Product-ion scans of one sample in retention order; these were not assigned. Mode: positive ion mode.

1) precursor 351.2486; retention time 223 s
| mass/charge | abundance |
| :--- | :--- |
| 101.065 | 55 |
| 118.941 | 55 |
| 119.088 | 55 |
| 135.043 | 52 |
| 143.075 | 59 |
| 163.104 | 55 |
| 167.104 | 68 |
| 171.077 | 52 |
| 223.168 | 87 |
| 233.111 | 59 |
| 244.137 | 55 |
| 263.096 | 64 |
| 277.135 | 55 |
| 304.137 | 64 |
| 305.175 | 55 |
| 333.167 | 59 |
| 349.159 | 253 |
| 349.198 | 1000 |

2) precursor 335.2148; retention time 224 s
| mass/charge | abundance |
| :--- | :--- |
| 135.089 | 903 |
| 137.067 | 774 |
| 145.032 | 742 |
| 150.063 | 839 |
| 153.091 | 774 |
| 167.069 | 968 |
| 169.103 | 903 |
| 178.043 | 806 |
| 211.029 | 774 |
| 219.100 | 1000 |
| 235.110 | 935 |
| 237.154 | 871 |
| 247.082 | 806 |
| 249.095 | 839 |
| 299.161 | 774 |
| 299.233 | 839 |
| 308.665 | 742 |
| 333.198 | 1000 |

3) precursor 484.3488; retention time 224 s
| mass/charge | abundance |
| :--- | :--- |
| 110.071 | 1000 |
| 111.074 | 911 |
| 121.041 | 556 |
| 157.079 | 600 |
| 166.127 | 600 |
| 173.082 | 556 |
| 188.104 | 600 |
| 205.096 | 778 |
| 247.172 | 578 |
| 275.136 | 667 |
| 289.144 | 600 |
| 337.109 | 667 |
| 339.163 | 600 |
| 421.276 | 933 |
| 447.278 | 689 |
| 451.261 | 622 |
| 451.292 | 600 |
| 482.231 | 600 |

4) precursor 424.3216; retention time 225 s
| mass/charge | abundance |
| :--- | :--- |
| 93.045 | 432 |
| 110.072 | 1000 |
| 111.078 | 424 |
| 117.066 | 252 |
| 121.038 | 387 |
| 147.127 | 261 |
| 151.075 | 342 |
| 195.112 | 234 |
| 203.087 | 225 |
| 222.058 | 730 |
| 227.055 | 225 |
| 283.038 | 234 |
| 291.041 | 225 |
| 305.178 | 396 |
| 323.146 | 252 |
| 380.177 | 225 |
| 422.239 | 460 |
| 422.273 | 261 |

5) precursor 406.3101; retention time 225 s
| mass/charge | abundance |
| :--- | :--- |
| 110.071 | 1000 |
| 156.030 | 600 |
| 161.059 | 725 |
| 170.116 | 600 |
| 188.098 | 650 |
| 209.114 | 925 |
| 213.111 | 675 |
| 219.176 | 600 |
| 246.167 | 600 |
| 258.206 | 700 |
| 293.210 | 600 |
| 295.188 | 700 |
| 304.678 | 625 |
| 322.186 | 625 |
| 355.215 | 625 |
| 359.142 | 675 |
| 365.138 | 650 |
| 388.224 | 675 |

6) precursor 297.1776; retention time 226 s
| mass/charge | abundance |
| :--- | :--- |
| 165.071 | 146 |
| 173.101 | 127 |
| 191.110 | 130 |
| 199.073 | 159 |
| 209.118 | 265 |
| 211.074 | 387 |
| 213.091 | 149 |
| 218.073 | 127 |
| 224.082 | 149 |
| 225.088 | 176 |
| 237.091 | 884 |
| 238.093 | 157 |
| 251.106 | 157 |
| 252.110 | 135 |
| 257.248 | 149 |
| 261.127 | 230 |
| 279.137 | 1000 |
| 280.141 | 157 |

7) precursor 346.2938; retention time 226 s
| mass/charge | abundance |
| :--- | :--- |
| 105.033 | 145 |
| 105.074 | 170 |
| 123.115 | 142 |
| 155.108 | 138 |
| 164.074 | 218 |
| 169.121 | 197 |
| 193.157 | 197 |
| 211.169 | 668 |
| 212.175 | 242 |
| 233.185 | 135 |
| 235.203 | 159 |
| 275.198 | 401 |
| 291.189 | 156 |
| 293.210 | 616 |
| 294.220 | 218 |
| 311.221 | 1000 |
| 312.222 | 187 |
| 313.228 | 138 |

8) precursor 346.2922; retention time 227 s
| mass/charge | abundance |
| :--- | :--- |
| 107.086 | 248 |
| 109.102 | 171 |
| 125.097 | 240 |
| 149.098 | 325 |
| 151.113 | 171 |
| 164.078 | 167 |
| 165.084 | 191 |
| 211.167 | 366 |
| 235.204 | 199 |
| 269.139 | 175 |
| 275.196 | 179 |
| 293.211 | 890 |
| 310.235 | 415 |
| 311.221 | 1000 |
| 312.224 | 207 |
| 327.181 | 244 |
| 328.181 | 171 |
| 328.249 | 195 |

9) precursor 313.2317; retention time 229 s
| mass/charge | abundance |
| :--- | :--- |
| 105.032 | 305 |
| 119.085 | 136 |
| 125.096 | 295 |
| 135.124 | 96 |
| 143.113 | 103 |
| 149.060 | 1000 |
| 149.087 | 89 |
| 150.064 | 229 |
| 165.071 | 109 |
| 189.128 | 126 |
| 193.152 | 116 |
| 204.151 | 106 |
| 209.116 | 503 |
| 253.087 | 119 |
| 275.202 | 152 |
| 277.180 | 189 |
| 293.216 | 122 |
| 295.189 | 258 |

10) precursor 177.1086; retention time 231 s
| mass/charge | abundance |
| :--- | :--- |
| 82.070 | 63 |
| 103.076 | 60 |
| 105.033 | 1000 |
| 105.070 | 63 |
| 106.036 | 126 |
| 115.059 | 90 |
| 119.084 | 66 |
| 123.042 | 265 |
| 124.056 | 87 |
| 129.025 | 135 |
| 131.082 | 63 |
| 133.106 | 111 |
| 134.102 | 72 |
| 141.091 | 78 |
| 147.032 | 139 |
| 160.994 | 84 |
| 165.044 | 123 |
| 175.149 | 247 |

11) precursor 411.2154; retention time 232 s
| mass/charge | abundance |
| :--- | :--- |
| 131.085 | 170 |
| 157.084 | 140 |
| 185.115 | 234 |
| 195.097 | 140 |
| 217.083 | 1000 |
| 218.084 | 277 |
| 223.078 | 221 |
| 251.162 | 294 |
| 277.213 | 157 |
| 287.055 | 119 |
| 295.185 | 157 |
| 322.143 | 128 |
| 351.137 | 192 |
| 373.223 | 128 |
| 374.239 | 174 |
| 375.244 | 132 |
| 394.243 | 149 |
| 409.223 | 174 |

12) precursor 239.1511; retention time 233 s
| mass/charge | abundance |
| :--- | :--- |
| 105.033 | 632 |
| 106.036 | 39 |
| 163.075 | 1000 |
| 164.078 | 159 |
| 223.167 | 33 |

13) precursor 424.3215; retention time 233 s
| mass/charge | abundance |
| :--- | :--- |
| 110.070 | 656 |
| 149.058 | 230 |
| 167.147 | 205 |
| 175.116 | 205 |
| 185.114 | 664 |
| 186.121 | 352 |
| 209.112 | 205 |
| 229.141 | 287 |
| 261.109 | 1000 |
| 261.314 | 262 |
| 262.118 | 262 |
| 276.084 | 197 |
| 285.234 | 213 |
| 301.256 | 197 |
| 343.211 | 213 |
| 363.360 | 221 |
| 421.247 | 500 |
| 422.255 | 533 |

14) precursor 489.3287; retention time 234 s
| mass/charge | abundance |
| :--- | :--- |
| 119.082 | 84 |
| 123.044 | 87 |
| 203.872 | 97 |
| 214.137 | 84 |
| 251.162 | 293 |
| 252.133 | 94 |
| 261.110 | 1000 |
| 262.111 | 290 |
| 285.173 | 87 |
| 294.127 | 90 |
| 318.194 | 90 |
| 363.178 | 94 |
| 405.903 | 103 |
| 425.150 | 87 |
| 431.124 | 90 |
| 486.306 | 119 |
| 486.372 | 119 |
| 486.710 | 97 |

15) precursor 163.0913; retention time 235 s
| mass/charge | abundance |
| :--- | :--- |
| 105.034 | 1000 |
| 105.069 | 70 |
| 106.037 | 79 |
| 123.077 | 51 |
| 127.095 | 56 |
| 128.022 | 79 |
| 130.062 | 54 |
| 151.034 | 62 |
| 152.067 | 59 |

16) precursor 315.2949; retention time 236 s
| mass/charge | abundance |
| :--- | :--- |
| 105.033 | 72 |
| 149.060 | 360 |
| 150.062 | 34 |
| 212.201 | 1000 |
| 213.204 | 120 |

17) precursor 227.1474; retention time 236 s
| mass/charge | abundance |
| :--- | :--- |
| 95.084 | 400 |
| 100.110 | 491 |
| 105.071 | 473 |
| 121.097 | 727 |
| 123.088 | 400 |
| 149.058 | 1000 |
| 150.061 | 473 |
| 151.117 | 491 |
| 155.110 | 455 |
| 167.070 | 455 |
| 167.103 | 655 |
| 205.092 | 473 |
| 207.136 | 745 |
| 208.145 | 491 |
| 209.119 | 437 |
| 209.152 | 691 |
| 225.107 | 509 |
| 225.149 | 818 |

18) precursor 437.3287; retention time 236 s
| mass/charge | abundance |
| :--- | :--- |
| 133.088 | 198 |
| 172.860 | 198 |
| 175.121 | 207 |
| 196.143 | 215 |
| 209.088 | 224 |
| 227.124 | 948 |
| 228.128 | 233 |
| 265.124 | 207 |
| 298.172 | 207 |
| 377.198 | 259 |
| 399.225 | 224 |
| 400.219 | 233 |
| 401.162 | 207 |
| 408.692 | 233 |
| 419.210 | 250 |
| 422.248 | 207 |
| 435.237 | 1000 |
| 435.276 | 319 |

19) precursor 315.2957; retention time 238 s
| mass/charge | abundance |
| :--- | :--- |
| 105.034 | 125 |
| 129.102 | 68 |
| 149.059 | 1000 |
| 150.061 | 130 |
| 151.078 | 71 |
| 169.090 | 68 |
| 186.089 | 68 |
| 212.199 | 204 |
| 219.091 | 68 |
| 235.101 | 71 |
| 241.019 | 79 |
| 266.180 | 68 |
| 277.197 | 68 |
| 278.184 | 103 |
| 279.181 | 90 |
| 283.089 | 73 |
| 309.204 | 71 |
| 313.159 | 90 |

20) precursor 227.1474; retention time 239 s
| mass/charge | abundance |
| :--- | :--- |
| 99.076 | 453 |
| 109.102 | 906 |
| 117.051 | 415 |
| 119.093 | 434 |
| 123.081 | 642 |
| 126.061 | 472 |
| 127.075 | 509 |
| 133.100 | 453 |
| 149.062 | 1000 |
| 149.134 | 434 |
| 151.109 | 472 |
| 163.155 | 415 |
| 186.955 | 415 |
| 204.967 | 434 |
| 207.142 | 736 |
| 210.071 | 434 |
| 211.145 | 453 |
| 216.108 | 453 |

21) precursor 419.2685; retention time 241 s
| mass/charge | abundance |
| :--- | :--- |
| 125.096 | 164 |
| 143.108 | 133 |
| 157.087 | 292 |
| 193.080 | 125 |
| 213.113 | 450 |
| 227.129 | 821 |
| 228.130 | 123 |
| 231.122 | 1000 |
| 232.125 | 212 |
| 245.137 | 885 |
| 261.106 | 105 |
| 286.127 | 171 |
| 287.134 | 118 |
| 383.206 | 499 |
| 384.213 | 133 |
| 401.215 | 772 |
| 402.220 | 179 |
| 417.222 | 159 |

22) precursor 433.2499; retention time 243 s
| mass/charge | abundance |
| :--- | :--- |
| 111.043 | 650 |
| 113.060 | 177 |
| 123.083 | 244 |
| 127.077 | 488 |
| 137.059 | 191 |
| 155.071 | 1000 |
| 157.086 | 163 |
| 217.105 | 392 |
| 227.125 | 756 |
| 243.124 | 234 |
| 261.131 | 268 |
| 311.146 | 225 |
| 345.150 | 182 |
| 360.255 | 206 |
| 389.179 | 497 |
| 390.178 | 320 |
| 401.214 | 378 |
| 413.223 | 220 |

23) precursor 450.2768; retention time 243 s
| mass/charge | abundance |
| :--- | :--- |
| 111.042 | 73 |
| 117.092 | 65 |
| 155.070 | 115 |
| 156.075 | 39 |
| 157.079 | 37 |
| 173.080 | 65 |
| 226.104 | 38 |
| 227.130 | 123 |
| 228.126 | 42 |
| 309.170 | 61 |
| 313.167 | 58 |
| 388.175 | 41 |
| 413.217 | 45 |
| 433.207 | 1000 |
| 434.208 | 258 |
| 435.212 | 42 |
| 447.284 | 46 |
| 448.298 | 54 |

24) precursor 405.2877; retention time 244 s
| mass/charge | abundance |
| :--- | :--- |
| 109.069 | 47 |
| 118.049 | 65 |
| 125.097 | 55 |
| 147.077 | 43 |
| 171.101 | 142 |
| 172.105 | 87 |
| 189.110 | 208 |
| 199.130 | 55 |
| 217.145 | 710 |
| 218.148 | 53 |
| 227.127 | 319 |
| 245.137 | 784 |
| 246.141 | 146 |
| 286.145 | 70 |
| 313.198 | 68 |
| 369.225 | 347 |
| 387.238 | 1000 |
| 388.239 | 294 |

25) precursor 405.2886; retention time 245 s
| mass/charge | abundance |
| :--- | :--- |
| 107.085 | 107 |
| 118.048 | 126 |
| 125.095 | 174 |
| 171.101 | 226 |
| 189.112 | 113 |
| 199.135 | 77 |
| 209.120 | 79 |
| 217.143 | 657 |
| 227.125 | 281 |
| 228.128 | 86 |
| 245.137 | 602 |
| 246.142 | 285 |
| 369.229 | 247 |
| 370.223 | 79 |
| 387.238 | 1000 |
| 388.243 | 232 |
| 403.170 | 80 |
| 403.212 | 117 |

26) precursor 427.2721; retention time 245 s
| mass/charge | abundance |
| :--- | :--- |
| 101.053 | 407 |
| 105.070 | 407 |
| 153.094 | 695 |
| 169.122 | 644 |
| 187.121 | 407 |
| 207.093 | 407 |
| 211.101 | 423 |
| 227.166 | 474 |
| 253.138 | 423 |
| 258.097 | 458 |
| 270.235 | 474 |
| 308.142 | 474 |
| 310.115 | 1000 |
| 350.182 | 423 |
| 408.286 | 593 |
| 409.243 | 542 |
| 409.281 | 423 |
| 425.259 | 542 |

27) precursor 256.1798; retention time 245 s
| mass/charge | abundance |
| :--- | :--- |
| 105.033 | 235 |
| 106.037 | 38 |
| 117.090 | 96 |
| 145.109 | 35 |
| 159.070 | 35 |
| 163.075 | 1000 |
| 164.078 | 123 |
| 206.100 | 42 |
| 212.199 | 106 |
| 221.156 | 34 |
| 236.099 | 32 |
| 239.125 | 37 |
| 240.120 | 30 |

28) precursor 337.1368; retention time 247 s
| mass/charge | abundance |
| :--- | :--- |
| 91.052 | 390 |
| 113.099 | 423 |
| 121.067 | 390 |
| 130.073 | 390 |
| 143.087 | 610 |
| 150.131 | 423 |
| 160.069 | 423 |
| 169.088 | 508 |
| 173.054 | 729 |
| 208.929 | 390 |
| 220.105 | 441 |
| 231.989 | 373 |
| 237.148 | 508 |
| 247.101 | 423 |
| 257.098 | 373 |
| 326.206 | 407 |
| 335.182 | 1000 |
| 335.215 | 593 |

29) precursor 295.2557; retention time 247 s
| mass/charge | abundance |
| :--- | :--- |
| 107.087 | 247 |
| 125.097 | 345 |
| 133.104 | 142 |
| 137.059 | 164 |
| 147.116 | 222 |
| 157.103 | 167 |
| 161.130 | 215 |
| 163.107 | 149 |
| 172.115 | 146 |
| 179.143 | 211 |
| 241.194 | 146 |
| 249.224 | 211 |
| 250.233 | 156 |
| 259.201 | 382 |
| 277.217 | 1000 |
| 278.221 | 233 |
| 293.173 | 182 |
| 293.206 | 175 |

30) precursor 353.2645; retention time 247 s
| mass/charge | abundance |
| :--- | :--- |
| 91.056 | 217 |
| 93.047 | 233 |
| 107.087 | 208 |
| 109.065 | 200 |
| 117.069 | 192 |
| 126.133 | 200 |
| 151.078 | 192 |
| 193.100 | 200 |
| 217.088 | 200 |
| 221.153 | 192 |
| 225.900 | 242 |
| 249.133 | 233 |
| 251.130 | 183 |
| 258.097 | 217 |
| 291.236 | 225 |
| 334.235 | 317 |
| 335.212 | 358 |
| 351.213 | 1000 |

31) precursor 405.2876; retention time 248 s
| mass/charge | abundance |
| :--- | :--- |
| 97.101 | 55 |
| 133.100 | 59 |
| 135.079 | 55 |
| 171.103 | 124 |
| 189.113 | 78 |
| 215.123 | 65 |
| 217.143 | 212 |
| 227.128 | 210 |
| 245.140 | 323 |
| 276.209 | 49 |
| 293.206 | 50 |
| 362.271 | 73 |
| 369.228 | 295 |
| 370.228 | 55 |
| 387.236 | 1000 |
| 388.240 | 205 |
| 389.240 | 77 |
| 403.200 | 62 |

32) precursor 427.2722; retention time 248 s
| mass/charge | abundance |
| :--- | :--- |
| 121.036 | 252 |
| 123.077 | 374 |
| 125.097 | 556 |
| 143.104 | 424 |
| 144.096 | 313 |
| 211.061 | 252 |
| 240.121 | 303 |
| 261.108 | 344 |
| 270.169 | 273 |
| 319.255 | 263 |
| 325.162 | 313 |
| 377.281 | 273 |
| 395.241 | 333 |
| 401.313 | 263 |
| 410.285 | 263 |
| 411.235 | 313 |
| 424.296 | 263 |
| 425.213 | 1000 |

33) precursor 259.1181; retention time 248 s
| mass/charge | abundance |
| :--- | :--- |
| 95.087 | 294 |
| 109.106 | 529 |
| 121.104 | 318 |
| 132.070 | 282 |
| 139.071 | 424 |
| 143.105 | 482 |
| 159.074 | 282 |
| 163.077 | 424 |
| 164.079 | 1000 |
| 182.187 | 294 |
| 191.226 | 329 |
| 197.088 | 282 |
| 207.062 | 294 |
| 218.084 | 282 |
| 225.150 | 306 |
| 242.094 | 282 |
| 252.149 | 306 |
| 257.182 | 294 |

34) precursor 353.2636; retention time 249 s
| mass/charge | abundance |
| :--- | :--- |
| 121.062 | 282 |
| 125.057 | 329 |
| 149.131 | 506 |
| 157.090 | 576 |
| 172.121 | 282 |
| 175.111 | 553 |
| 180.052 | 282 |
| 209.121 | 282 |
| 232.005 | 329 |
| 238.092 | 341 |
| 252.146 | 306 |
| 268.107 | 306 |
| 273.155 | 282 |
| 295.154 | 282 |
| 333.116 | 294 |
| 334.233 | 294 |
| 351.175 | 306 |
| 351.212 | 1000 |

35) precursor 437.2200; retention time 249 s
| mass/charge | abundance |
| :--- | :--- |
| 105.068 | 176 |
| 110.074 | 191 |
| 133.063 | 176 |
| 137.065 | 336 |
| 162.090 | 191 |
| 185.097 | 191 |
| 200.077 | 183 |
| 209.073 | 191 |
| 275.087 | 290 |
| 276.086 | 252 |
| 351.180 | 183 |
| 377.157 | 206 |
| 377.255 | 191 |
| 399.074 | 237 |
| 424.113 | 206 |
| 434.354 | 183 |
| 435.237 | 412 |
| 435.275 | 1000 |

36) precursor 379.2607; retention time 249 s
| mass/charge | abundance |
| :--- | :--- |
| 121.040 | 530 |
| 153.089 | 189 |
| 166.087 | 182 |
| 210.054 | 174 |
| 216.149 | 182 |
| 220.137 | 182 |
| 236.117 | 235 |
| 252.105 | 205 |
| 258.099 | 189 |
| 259.107 | 212 |
| 262.173 | 182 |
| 287.117 | 189 |
| 323.070 | 197 |
| 347.204 | 197 |
| 361.135 | 182 |
| 361.212 | 1000 |
| 362.213 | 333 |
| 377.229 | 250 |

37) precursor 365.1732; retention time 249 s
| mass/charge | abundance |
| :--- | :--- |
| 105.072 | 628 |
| 114.063 | 558 |
| 153.997 | 581 |
| 169.090 | 605 |
| 178.994 | 605 |
| 184.077 | 628 |
| 197.124 | 651 |
| 219.101 | 698 |
| 225.082 | 651 |
| 233.099 | 651 |
| 243.097 | 1000 |
| 286.232 | 651 |
| 304.240 | 558 |
| 313.174 | 976 |
| 333.127 | 883 |
| 362.215 | 581 |
| 363.183 | 814 |
| 363.213 | 605 |

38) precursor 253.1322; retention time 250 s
| mass/charge | abundance |
| :--- | :--- |
| 105.034 | 491 |
| 106.036 | 161 |
| 109.063 | 102 |
| 117.006 | 97 |
| 117.089 | 102 |
| 122.887 | 110 |
| 123.044 | 97 |
| 133.102 | 97 |
| 137.098 | 97 |
| 149.059 | 559 |
| 151.066 | 102 |
| 156.092 | 102 |
| 163.075 | 1000 |
| 193.158 | 114 |
| 221.102 | 97 |
| 237.111 | 157 |
| 237.188 | 140 |
| 251.164 | 178 |

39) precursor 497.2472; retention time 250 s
| mass/charge | abundance |
| :--- | :--- |
| 159.074 | 46 |
| 170.085 | 44 |
| 173.090 | 44 |
| 215.101 | 73 |
| 258.097 | 46 |
| 259.095 | 109 |
| 261.110 | 1000 |
| 262.116 | 73 |
| 293.132 | 46 |
| 295.243 | 46 |
| 301.122 | 53 |
| 337.106 | 73 |
| 389.170 | 47 |
| 437.176 | 71 |
| 443.281 | 69 |
| 461.329 | 76 |
| 494.323 | 51 |
| 495.214 | 66 |

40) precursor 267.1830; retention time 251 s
| mass/charge | abundance |
| :--- | :--- |
| 119.086 | 1000 |
| 123.114 | 535 |
| 138.059 | 511 |
| 147.111 | 558 |
| 149.092 | 558 |
| 191.129 | 535 |
| 193.064 | 511 |
| 193.116 | 511 |
| 197.110 | 604 |
| 205.192 | 535 |
| 209.117 | 558 |
| 211.133 | 558 |
| 229.109 | 604 |
| 231.145 | 930 |
| 234.099 | 581 |
| 247.004 | 535 |
| 247.173 | 953 |
| 265.187 | 953 |

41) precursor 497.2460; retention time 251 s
| mass/charge | abundance |
| :--- | :--- |
| 97.062 | 46 |
| 105.070 | 69 |
| 156.878 | 50 |
| 157.107 | 46 |
| 169.062 | 52 |
| 261.110 | 1000 |
| 262.111 | 137 |
| 338.104 | 46 |
| 340.795 | 46 |
| 352.127 | 52 |
| 382.955 | 54 |
| 427.211 | 48 |
| 443.267 | 72 |
| 445.285 | 59 |
| 461.330 | 72 |
| 463.221 | 67 |
| 483.150 | 59 |
| 495.291 | 65 |

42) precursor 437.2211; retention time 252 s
| mass/charge | abundance |
| :--- | :--- |
| 95.087 | 191 |
| 127.117 | 199 |
| 142.075 | 434 |
| 151.058 | 199 |
| 223.174 | 221 |
| 226.083 | 199 |
| 236.132 | 324 |
| 278.219 | 191 |
| 295.152 | 279 |
| 296.091 | 272 |
| 317.134 | 294 |
| 319.148 | 243 |
| 377.158 | 1000 |
| 378.161 | 434 |
| 421.260 | 206 |
| 435.169 | 367 |
| 435.243 | 412 |
| 435.270 | 816 |

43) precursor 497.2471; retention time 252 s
| mass/charge | abundance |
| :--- | :--- |
| 105.078 | 62 |
| 123.081 | 55 |
| 143.103 | 55 |
| 193.097 | 62 |
| 197.099 | 97 |
| 259.092 | 116 |
| 261.109 | 1000 |
| 262.112 | 237 |
| 265.150 | 59 |
| 291.198 | 88 |
| 337.110 | 59 |
| 380.294 | 55 |
| 399.157 | 59 |
| 425.302 | 55 |
| 437.175 | 110 |
| 443.309 | 59 |
| 445.262 | 55 |
| 473.293 | 62 |

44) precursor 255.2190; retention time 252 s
| mass/charge | abundance |
| :--- | :--- |
| 93.066 | 76 |
| 97.064 | 76 |
| 105.031 | 128 |
| 107.085 | 73 |
| 115.075 | 73 |
| 116.076 | 76 |
| 117.092 | 315 |
| 129.089 | 73 |
| 131.091 | 86 |
| 149.130 | 73 |
| 163.074 | 1000 |
| 164.077 | 104 |
| 164.948 | 89 |
| 212.090 | 80 |
| 214.084 | 70 |
| 232.153 | 70 |
| 238.193 | 73 |
| 249.124 | 73 |

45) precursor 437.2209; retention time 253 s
| mass/charge | abundance |
| :--- | :--- |
| 104.053 | 102 |
| 105.069 | 125 |
| 123.079 | 98 |
| 139.072 | 106 |
| 175.110 | 205 |
| 207.102 | 106 |
| 235.132 | 148 |
| 245.137 | 129 |
| 276.136 | 114 |
| 310.152 | 102 |
| 316.165 | 102 |
| 317.135 | 295 |
| 320.212 | 102 |
| 377.157 | 1000 |
| 378.160 | 329 |
| 399.706 | 106 |
| 417.257 | 110 |
| 435.264 | 481 |

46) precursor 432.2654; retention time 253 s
| mass/charge | abundance |
| :--- | :--- |
| 105.063 | 63 |
| 125.095 | 146 |
| 147.079 | 67 |
| 171.103 | 100 |
| 175.109 | 70 |
| 189.115 | 110 |
| 227.127 | 494 |
| 235.132 | 413 |
| 236.135 | 76 |
| 245.138 | 1000 |
| 246.143 | 192 |
| 295.156 | 181 |
| 386.267 | 67 |
| 397.223 | 266 |
| 398.223 | 100 |
| 415.232 | 533 |
| 416.231 | 153 |
| 432.262 | 63 |

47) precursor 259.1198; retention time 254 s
| mass/charge | abundance |
| :--- | :--- |
| 105.033 | 820 |
| 107.087 | 512 |
| 137.059 | 564 |
| 139.071 | 589 |
| 145.027 | 538 |
| 157.052 | 538 |
| 163.074 | 692 |
| 164.081 | 1000 |
| 169.109 | 692 |
| 188.989 | 564 |
| 207.135 | 564 |
| 209.052 | 538 |
| 212.200 | 538 |
| 213.070 | 538 |
| 227.025 | 564 |
| 232.077 | 667 |
| 236.096 | 538 |
| 242.119 | 667 |

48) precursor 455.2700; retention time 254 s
| mass/charge | abundance |
| :--- | :--- |
| 105.033 | 138 |
| 125.097 | 259 |
| 211.093 | 201 |
| 219.086 | 148 |
| 239.125 | 1000 |
| 245.136 | 333 |
| 259.098 | 148 |
| 267.121 | 212 |
| 273.102 | 185 |
| 286.118 | 138 |
| 339.197 | 249 |
| 365.174 | 138 |
| 385.281 | 138 |
| 401.179 | 164 |
| 436.279 | 153 |
| 452.272 | 159 |
| 453.243 | 180 |
| 453.271 | 270 |

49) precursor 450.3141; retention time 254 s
| mass/charge | abundance |
| :--- | :--- |
| 107.088 | 87 |
| 125.097 | 131 |
| 171.106 | 68 |
| 189.112 | 106 |
| 222.097 | 60 |
| 227.129 | 427 |
| 228.054 | 64 |
| 239.125 | 77 |
| 245.070 | 58 |
| 245.137 | 1000 |
| 246.143 | 168 |
| 261.106 | 62 |
| 329.031 | 64 |
| 397.221 | 151 |
| 415.231 | 546 |
| 416.234 | 112 |
| 447.276 | 95 |
| 448.272 | 75 |

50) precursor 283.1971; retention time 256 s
| mass/charge | abundance |
| :--- | :--- |
| 107.049 | 1000 |
| 108.052 | 96 |
| 121.066 | 38 |
| 133.064 | 43 |
| 147.080 | 88 |
| 189.126 | 213 |

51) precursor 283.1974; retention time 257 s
| mass/charge | abundance |
| :--- | :--- |
| 107.049 | 1000 |
| 108.053 | 111 |
| 121.065 | 31 |
| 133.065 | 113 |
| 147.079 | 42 |
| 189.127 | 184 |
| 190.130 | 30 |

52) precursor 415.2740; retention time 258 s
| mass/charge | abundance |
| :--- | :--- |
| 91.057 | 163 |
| 97.098 | 285 |
| 107.085 | 256 |
| 125.093 | 291 |
| 127.112 | 169 |
| 131.091 | 157 |
| 133.063 | 157 |
| 171.100 | 581 |
| 176.125 | 157 |
| 189.113 | 221 |
| 227.127 | 1000 |
| 235.128 | 209 |
| 245.140 | 157 |
| 251.086 | 151 |
| 266.190 | 151 |
| 316.144 | 151 |
| 379.213 | 157 |
| 397.222 | 477 |

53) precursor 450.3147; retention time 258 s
| mass/charge | abundance |
| :--- | :--- |
| 107.085 | 88 |
| 121.039 | 59 |
| 135.078 | 48 |
| 139.051 | 88 |
| 163.072 | 47 |
| 173.093 | 45 |
| 184.071 | 45 |
| 226.112 | 48 |
| 227.130 | 367 |
| 228.133 | 111 |
| 245.139 | 250 |
| 246.142 | 54 |
| 352.179 | 47 |
| 397.220 | 304 |
| 398.228 | 72 |
| 415.230 | 1000 |
| 416.239 | 306 |
| 448.274 | 55 |

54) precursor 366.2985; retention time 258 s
| mass/charge | abundance |
| :--- | :--- |
| 123.082 | 194 |
| 149.066 | 186 |
| 181.158 | 202 |
| 205.121 | 217 |
| 220.063 | 202 |
| 243.098 | 302 |
| 250.145 | 194 |
| 252.127 | 194 |
| 286.198 | 194 |
| 288.099 | 217 |
| 289.129 | 186 |
| 290.151 | 217 |
| 305.172 | 194 |
| 313.262 | 233 |
| 320.158 | 217 |
| 348.256 | 1000 |
| 349.251 | 426 |
| 364.232 | 209 |

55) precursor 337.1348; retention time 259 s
| mass/charge | abundance |
| :--- | :--- |
| 98.034 | 261 |
| 106.062 | 326 |
| 111.082 | 555 |
| 113.062 | 261 |
| 121.038 | 1000 |
| 143.085 | 337 |
| 175.107 | 261 |
| 186.792 | 272 |
| 191.102 | 261 |
| 192.109 | 261 |
| 211.094 | 424 |
| 212.093 | 261 |
| 235.162 | 272 |
| 253.018 | 304 |
| 301.214 | 370 |
| 319.198 | 413 |
| 319.229 | 261 |
| 335.237 | 413 |

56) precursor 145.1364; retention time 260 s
| mass/charge | abundance |
| :--- | :--- |
| 103.075 | 1000 |
| 104.010 | 123 |
| 109.099 | 202 |
| 115.075 | 319 |
| 117.092 | 835 |
| 119.095 | 129 |
| 128.112 | 129 |
| 132.070 | 123 |
| 133.961 | 117 |

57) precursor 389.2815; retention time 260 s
| mass/charge | abundance |
| :--- | :--- |
| 121.038 | 877 |
| 139.049 | 1000 |
| 140.052 | 508 |
| 154.085 | 415 |
| 189.068 | 400 |
| 218.065 | 400 |
| 218.101 | 538 |
| 219.093 | 400 |
| 233.129 | 400 |
| 260.126 | 446 |
| 282.169 | 477 |
| 315.091 | 415 |
| 328.192 | 538 |
| 345.221 | 523 |
| 364.206 | 492 |
| 369.208 | 585 |
| 371.231 | 631 |
| 373.193 | 554 |

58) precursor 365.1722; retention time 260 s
| mass/charge | abundance |
| :--- | :--- |
| 109.066 | 161 |
| 128.058 | 161 |
| 131.107 | 155 |
| 133.084 | 161 |
| 143.083 | 161 |
| 183.073 | 278 |
| 205.125 | 161 |
| 209.115 | 161 |
| 219.091 | 174 |
| 237.101 | 265 |
| 279.138 | 161 |
| 290.174 | 168 |
| 327.177 | 278 |
| 340.149 | 168 |
| 345.194 | 458 |
| 348.171 | 207 |
| 348.254 | 219 |
| 363.210 | 1000 |

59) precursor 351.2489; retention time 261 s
| mass/charge | abundance |
| :--- | :--- |
| 106.036 | 214 |
| 119.088 | 259 |
| 141.087 | 214 |
| 152.995 | 214 |
| 165.091 | 214 |
| 169.088 | 259 |
| 175.116 | 277 |
| 184.192 | 214 |
| 192.929 | 241 |
| 193.104 | 259 |
| 195.130 | 348 |
| 204.085 | 223 |
| 223.139 | 241 |
| 251.128 | 241 |
| 286.097 | 232 |
| 293.202 | 250 |
| 315.193 | 268 |
| 349.201 | 1000 |

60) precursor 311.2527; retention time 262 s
| mass/charge | abundance |
| :--- | :--- |
| 95.085 | 115 |
| 109.106 | 115 |
| 119.083 | 157 |
| 133.102 | 176 |
| 139.111 | 208 |
| 149.131 | 120 |
| 151.112 | 112 |
| 155.104 | 232 |
| 219.087 | 149 |
| 257.196 | 139 |
| 273.187 | 112 |
| 275.198 | 219 |
| 276.200 | 128 |
| 277.216 | 144 |
| 291.190 | 139 |
| 293.212 | 1000 |
| 294.216 | 280 |
| 309.202 | 139 |

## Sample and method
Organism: Homo sapiens
Mass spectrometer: maXis
Study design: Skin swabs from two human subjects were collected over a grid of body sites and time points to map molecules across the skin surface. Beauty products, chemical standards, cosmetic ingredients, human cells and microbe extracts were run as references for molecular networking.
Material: skin swab
Data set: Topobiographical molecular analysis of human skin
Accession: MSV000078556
